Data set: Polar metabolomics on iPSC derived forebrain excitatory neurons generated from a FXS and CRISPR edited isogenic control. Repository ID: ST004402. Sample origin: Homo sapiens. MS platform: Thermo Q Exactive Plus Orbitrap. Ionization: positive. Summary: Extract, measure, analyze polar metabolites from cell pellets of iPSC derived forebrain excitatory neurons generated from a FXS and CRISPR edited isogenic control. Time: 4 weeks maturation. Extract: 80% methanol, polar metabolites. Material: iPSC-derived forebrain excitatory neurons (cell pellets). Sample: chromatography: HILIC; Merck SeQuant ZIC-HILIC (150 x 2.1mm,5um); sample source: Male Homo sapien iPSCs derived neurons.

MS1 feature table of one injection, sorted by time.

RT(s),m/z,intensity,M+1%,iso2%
410,71.063,2.1e5,-,-
410,412.130,2.1e5,-,-
410,96.081,1.5e5,-,-
410,200.184,1.2e5,-,-
410,261.121,6.2e4,-,-
411,390.148,3.7e5,29,-
411,80.050,3.6e5,-,-
411,297.080,2.9e5,-,-
411,236.072,2.5e5,-,-
411,499.208,1.9e5,-,-
411,257.147,1.8e5,-,-
411,252.048,1.4e5,-,-
411,428.108,1.2e5,-,-
411,287.053,1.1e5,-,-
411,71.072,8.3e4,-,-
412,327.158,3.9e5,-,-
412,235.080,3.4e5,-,-
412,210.112,1.3e5,-,-
412,231.134,1.2e5,-,-
412,91.095,1.0e5,-,-
412,311.031,9.1e4,-,-
414,309.035,2.2e5,-,-
414,294.130,1.6e5,-,-
414,194.048,1.4e5,-,-
414,253.116,1.1e5,-,-
414,193.095,8.4e4,-,-
415,371.122,1.9e5,-,-
417,269.080,2.2e5,-,-
417,142.086,1.7e5,-,-
417,240.588,1.7e5,-,-
417,116.681,1.2e5,-,-
418,119.049,2.3e5,-,-
418,223.119,9.1e4,-,-
420,147.044,2.5e5,-,-
420,226.045,2.4e5,-,-
420,116.089,2.3e5,-,-
420,241.154,1.8e5,-,-
420,124.087,1.6e5,-,-
420,180.102,9.3e4,-,-
421,365.105,2.1e5,-,-
421,262.077,1.8e5,-,-
421,169.097,9.7e4,-,-
421,208.133,9.5e4,-,-
421,189.123,9.2e4,-,-
421,256.069,8.0e4,-,-
421,159.149,7.6e4,-,-
421,220.040,7.4e4,-,-
421,388.342,5.2e4,-,-
423,123.044,3.4e5,-,-
423,220.093,1.3e5,-,-
423,163.098,1.2e5,-,-
423,473.165,8.0e4,-,-
423,277.083,7.5e4,-,-
423,150.103,7.2e4,-,-
424,255.101,1.6e5,-,-
424,147.076,1.2e5,-,-
424,219.059,6.3e4,-,-
424,106.053,5.4e4,-,-
425,130.050,1.6e5,-,-
425,200.027,9.1e4,-,-
425,128.082,8.0e4,-,-
425,237.196,7.9e4,-,-
425,143.118,6.6e4,-,-
427,201.087,2.0e5,-,-
427,137.082,1.2e5,-,-
427,203.223,9.6e4,-,-
427,166.097,9.3e4,-,-
427,141.066,9.2e4,-,-
427,155.154,8.5e4,-,-
427,97.040,7.8e4,-,-
427,150.077,7.1e4,-,-
427,138.091,6.7e4,-,-
427,121.065,5.9e4,-,-
427,121.076,5.2e4,-,-
427,112.112,4.6e4,-,-
427,133.076,4.0e4,-,-
427,184.108,3.5e4,-,-
427,175.090,3.3e4,-,-
428,225.131,2.9e5,-,-
428,333.169,1.4e5,-,-
428,229.155,1.2e5,-,-
428,218.025,6.9e4,-,-
428,167.082,5.1e4,-,-
428,198.149,3.9e4,-,-
428,191.093,3.5e4,-,-
428,206.067,2.7e4,-,-
430,136.087,1.5e5,-,-
430,157.989,9.6e4,-,-
430,167.093,6.1e4,-,-
430,152.071,5.8e4,-,-
430,170.129,5.6e4,-,-
430,168.113,5.4e4,-,-
430,212.087,5.1e4,-,-
430,164.082,5.0e4,-,-
430,154.123,4.7e4,-,-
430,147.055,3.8e4,-,-
430,181.108,3.1e4,-,-
430,188.107,2.9e4,-,-
431,97.992,3.1e5,-,-
431,164.067,2.4e5,-,-
